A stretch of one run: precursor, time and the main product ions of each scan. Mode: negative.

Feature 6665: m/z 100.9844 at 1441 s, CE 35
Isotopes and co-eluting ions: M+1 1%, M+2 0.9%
56.995 100
60.992 39
64.976 7
71.010 7
73.902 7

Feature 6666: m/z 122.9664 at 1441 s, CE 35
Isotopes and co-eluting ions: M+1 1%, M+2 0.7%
51.981 3
55.970 2
56.995 100
58.087 3
59.984 29
65.013 6
65.998 3
68.013 5
81.045 13
107.925 3
122.967 13

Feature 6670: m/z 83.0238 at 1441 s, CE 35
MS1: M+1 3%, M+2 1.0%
56.000 1
65.013 4
65.997 2
68.000 2
83.024 100

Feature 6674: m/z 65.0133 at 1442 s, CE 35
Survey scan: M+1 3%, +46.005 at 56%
64.006 4
65.013 100

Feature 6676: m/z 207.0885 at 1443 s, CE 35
56.995 53
59.984 7
74.993 6
122.967 11
140.965 3
140.977 6
162.959 22
166.957 4
184.967 4
188.939 100

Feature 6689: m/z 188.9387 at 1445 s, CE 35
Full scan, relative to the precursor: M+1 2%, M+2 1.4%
56.995 94
59.984 13
162.959 6
188.939 100

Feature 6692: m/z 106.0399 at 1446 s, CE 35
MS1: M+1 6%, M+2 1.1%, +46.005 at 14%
64.018 11
65.013 16
65.997 2
79.029 1
106.040 100

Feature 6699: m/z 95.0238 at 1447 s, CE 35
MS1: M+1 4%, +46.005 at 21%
50.002 6
58.971 3
65.013 4
65.997 3
67.029 7
68.013 39
76.969 100
78.918 6
95.024 52

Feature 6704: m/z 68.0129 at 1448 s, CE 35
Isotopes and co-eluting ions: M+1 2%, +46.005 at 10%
50.002 34
65.997 3
68.013 100

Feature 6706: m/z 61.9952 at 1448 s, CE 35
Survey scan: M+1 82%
60.992 2
61.987 89
61.995 100

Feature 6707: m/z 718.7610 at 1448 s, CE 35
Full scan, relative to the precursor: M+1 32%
56.995 3
59.984 2
188.939 17
206.950 7
294.904 17
312.914 9
356.904 2
400.868 88
506.832 39
559.815 3
612.797 26
718.762 100

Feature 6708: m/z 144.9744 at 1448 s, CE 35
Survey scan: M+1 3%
56.995 100
57.934 10
60.992 16
65.003 12
100.985 11
104.024 11
118.040 71

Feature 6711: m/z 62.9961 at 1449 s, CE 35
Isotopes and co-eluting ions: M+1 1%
51.983 1
60.992 1
62.996 100

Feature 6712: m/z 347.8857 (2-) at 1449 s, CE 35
56.995 11
59.984 2
162.959 6
188.939 100
206.950 35
215.371 4
294.904 63
312.914 33
347.886 16
356.905 5
400.868 79
506.833 11

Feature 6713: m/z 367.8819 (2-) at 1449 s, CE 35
56.995 6
162.959 4
188.939 79
206.950 32
228.932 12
294.904 65
312.915 34
334.896 42
347.886 36
356.905 5
367.882 9
400.868 100
506.833 14
718.763 3

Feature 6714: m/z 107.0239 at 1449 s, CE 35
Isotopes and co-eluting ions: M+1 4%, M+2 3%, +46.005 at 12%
64.006 9
65.013 100
65.997 35
66.009 5
107.024 19

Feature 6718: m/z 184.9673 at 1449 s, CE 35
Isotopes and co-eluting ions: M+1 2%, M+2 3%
84.082 23
121.975 24
145.027 33
158.035 100
158.072 29

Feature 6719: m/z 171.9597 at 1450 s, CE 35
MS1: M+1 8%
65.013 70
65.995 59
65.997 21
89.013 25
90.970 30
105.957 32
106.040 36
118.029 41
118.040 34
119.024 22
130.040 64
145.040 100
145.051 82
146.035 29

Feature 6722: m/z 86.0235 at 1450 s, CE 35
57.992 5
58.029 4
59.013 3
68.013 3
86.024 100

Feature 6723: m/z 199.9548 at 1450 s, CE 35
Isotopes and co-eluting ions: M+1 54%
65.013 14
65.997 8
80.916 15
91.029 5
93.990 100
94.992 34
120.971 14
130.040 8
146.035 19
158.035 9
159.031 6
173.035 5
173.046 27
173.082 8

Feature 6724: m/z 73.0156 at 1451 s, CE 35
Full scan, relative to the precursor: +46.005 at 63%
57.992 8
59.404 3
63.696 3
68.235 3
68.685 3
69.875 3
69.919 3
73.016 100

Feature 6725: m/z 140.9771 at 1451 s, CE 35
56.995 6
59.955 3
63.961 8
65.997 4
69.972 3
74.993 100
81.085 3
83.024 6
98.024 3
99.019 5
99.055 6
111.019 4
114.009 5

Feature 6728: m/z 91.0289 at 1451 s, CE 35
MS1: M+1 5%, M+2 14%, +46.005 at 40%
50.002 24
51.016 1
59.079 1
59.966 1
64.006 1
64.018 5
65.013 3
67.995 1
74.990 8
87.100 1
91.029 100

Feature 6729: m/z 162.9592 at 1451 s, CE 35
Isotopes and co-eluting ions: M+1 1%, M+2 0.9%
56.995 100
96.987 2
122.967 64
140.977 40
162.959 16

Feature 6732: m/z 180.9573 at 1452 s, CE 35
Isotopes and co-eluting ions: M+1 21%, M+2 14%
56.995 3
74.993 100
82.040 2
140.965 46
158.975 15
180.957 5

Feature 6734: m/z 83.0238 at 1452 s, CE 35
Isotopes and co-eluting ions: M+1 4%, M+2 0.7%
65.013 4
65.997 1
68.000 3
83.024 100

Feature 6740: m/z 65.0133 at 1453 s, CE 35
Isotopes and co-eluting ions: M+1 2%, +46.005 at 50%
64.006 4
65.013 100

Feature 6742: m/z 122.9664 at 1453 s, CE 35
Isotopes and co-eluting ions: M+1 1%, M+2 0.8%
56.995 100
59.984 36
61.033 3
65.013 6
81.045 8
96.077 3
114.964 3
122.967 10

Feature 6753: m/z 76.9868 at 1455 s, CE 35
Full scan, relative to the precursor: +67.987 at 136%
59.984 100
76.987 5

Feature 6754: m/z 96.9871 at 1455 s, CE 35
56.995 100
78.958 3
80.916 3

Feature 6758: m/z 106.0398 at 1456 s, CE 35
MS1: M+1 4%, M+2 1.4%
64.018 10
65.013 16
65.997 2
79.029 1
106.040 100

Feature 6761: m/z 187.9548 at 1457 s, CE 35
56.995 100
59.984 11
60.987 7
65.013 8
65.997 14
82.040 7
84.989 12
106.040 7
107.024 8
121.040 7
133.040 7
148.051 13
163.051 15
163.062 11

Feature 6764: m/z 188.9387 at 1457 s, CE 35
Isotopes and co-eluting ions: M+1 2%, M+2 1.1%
56.995 84
59.984 12
162.959 5
188.939 100

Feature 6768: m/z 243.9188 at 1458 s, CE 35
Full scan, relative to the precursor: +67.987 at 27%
56.995 20
59.984 2
162.959 8
188.939 100
206.949 52
243.919 7

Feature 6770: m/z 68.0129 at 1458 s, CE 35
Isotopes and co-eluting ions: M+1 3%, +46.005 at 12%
50.002 39
65.997 3
68.013 100

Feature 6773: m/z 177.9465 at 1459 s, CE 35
65.013 4
65.997 5
68.013 3
71.982 100
82.040 3
107.024 4
109.040 4
119.024 4
121.040 5
133.040 3
137.035 5
151.050 8
160.051 4
177.947 3

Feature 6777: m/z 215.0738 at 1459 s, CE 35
65.013 3
65.957 11
65.997 3
66.965 20
93.053 4
94.992 3
142.997 3
144.000 6
144.008 4
147.100 7
149.116 13
161.035 3
188.046 7
215.074 100

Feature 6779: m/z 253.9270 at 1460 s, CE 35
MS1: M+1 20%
56.995 10
65.013 14
68.013 89
72.008 12
90.990 19
148.012 12
188.939 56
206.950 38
213.970 17
215.774 55
215.787 35
227.057 18
227.094 11
253.927 100

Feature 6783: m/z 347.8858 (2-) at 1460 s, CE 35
56.995 12
59.984 2
162.959 5
188.939 100
206.950 38
218.554 2
268.924 2
294.904 67
312.915 35
347.886 16
356.905 4
400.868 81
401.872 3
506.833 12

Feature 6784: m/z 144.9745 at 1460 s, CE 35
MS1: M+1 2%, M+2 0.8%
56.995 100
60.992 14
70.963 7
74.014 5
100.985 12
108.052 5
118.040 28

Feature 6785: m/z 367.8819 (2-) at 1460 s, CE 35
56.995 6
162.959 5
188.939 88
206.950 34
228.932 10
294.904 71
312.915 40
334.897 44
347.886 34
356.905 4
367.882 7
400.868 100
506.833 13
718.760 3

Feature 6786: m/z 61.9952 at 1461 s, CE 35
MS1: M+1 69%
60.992 1
61.987 94
61.995 100

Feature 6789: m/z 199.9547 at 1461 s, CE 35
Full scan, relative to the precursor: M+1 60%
65.013 11
65.997 5
80.916 10
91.029 5
93.990 100
94.992 23
106.040 5
119.024 5
120.971 10
130.040 7
146.035 13
157.052 6
173.046 24
173.083 5

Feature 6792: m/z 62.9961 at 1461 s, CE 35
62.996 100

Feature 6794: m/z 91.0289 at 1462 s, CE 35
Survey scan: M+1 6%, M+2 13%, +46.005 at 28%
50.002 24
59.966 1
64.006 1
64.018 5
65.013 3
74.000 1
74.990 7
91.029 100

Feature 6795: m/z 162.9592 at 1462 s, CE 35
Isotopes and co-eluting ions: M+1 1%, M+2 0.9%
56.995 100
96.987 2
122.967 70
140.977 44
162.959 17

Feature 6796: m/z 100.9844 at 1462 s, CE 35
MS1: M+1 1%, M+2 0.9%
56.995 100
60.992 38
62.786 5
65.284 5
70.859 5
73.766 6
73.794 5
82.409 5

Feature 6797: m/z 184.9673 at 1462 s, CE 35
54.936 42
58.005 42
77.021 38
99.941 48
158.035 100
158.072 51

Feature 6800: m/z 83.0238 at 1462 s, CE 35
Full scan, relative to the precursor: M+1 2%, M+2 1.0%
65.013 3
65.997 1
67.900 1
68.000 3
83.024 100

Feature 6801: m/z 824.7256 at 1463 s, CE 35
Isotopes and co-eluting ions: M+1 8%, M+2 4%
188.939 11
206.949 3
214.057 36
294.904 8
302.015 5
312.914 4
400.868 100
506.833 29
531.625 2
545.205 2
580.692 2
612.797 41
718.762 14
824.726 100

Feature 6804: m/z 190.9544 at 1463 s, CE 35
56.995 71
65.013 13
65.997 18
82.040 13
84.990 100
121.040 19
122.035 18
134.035 19
137.035 13
146.035 15
148.051 14
164.046 40
188.939 11
190.954 15

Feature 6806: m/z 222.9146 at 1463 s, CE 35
90.970 10
156.942 100
174.953 3
200.933 11
216.203 2
222.915 86

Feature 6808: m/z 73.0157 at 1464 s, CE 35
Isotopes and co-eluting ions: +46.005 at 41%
57.992 11
64.271 3
73.016 100

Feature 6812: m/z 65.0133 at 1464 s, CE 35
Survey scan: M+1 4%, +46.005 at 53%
64.006 4
65.013 100

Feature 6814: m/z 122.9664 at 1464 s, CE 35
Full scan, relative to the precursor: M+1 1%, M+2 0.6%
56.995 100
59.984 30
62.023 3
65.013 7
81.045 6
82.029 4
96.008 4
101.988 3
105.874 4
109.962 3
122.966 8

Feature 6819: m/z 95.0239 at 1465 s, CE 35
50.002 7
58.971 2
65.013 3
65.997 4
67.029 8
68.013 46
76.969 100
78.918 7
95.024 60

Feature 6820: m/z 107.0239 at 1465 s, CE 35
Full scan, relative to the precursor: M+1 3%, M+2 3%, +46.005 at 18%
64.005 10
65.013 100
65.997 36
66.009 5
107.024 20

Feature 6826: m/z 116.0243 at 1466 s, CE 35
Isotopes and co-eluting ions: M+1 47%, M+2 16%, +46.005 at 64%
58.029 7
65.013 28
71.982 6
73.028 5
74.024 15
86.024 2
89.013 90
90.009 11
116.024 100

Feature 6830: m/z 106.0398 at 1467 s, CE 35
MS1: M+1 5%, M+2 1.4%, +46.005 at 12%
64.018 10
65.013 14
65.997 2
73.885 1
79.029 1
106.040 100

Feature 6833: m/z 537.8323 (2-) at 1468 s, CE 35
100.984 83
144.975 33
188.939 8
216.401 31
294.904 16
312.915 8
400.868 66
495.835 18
506.832 48
515.831 23
612.797 40
718.760 20
824.726 21
930.691 100

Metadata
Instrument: Q Exactive
Method: HILIC negative mode DDA
Run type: pooled QC
Sample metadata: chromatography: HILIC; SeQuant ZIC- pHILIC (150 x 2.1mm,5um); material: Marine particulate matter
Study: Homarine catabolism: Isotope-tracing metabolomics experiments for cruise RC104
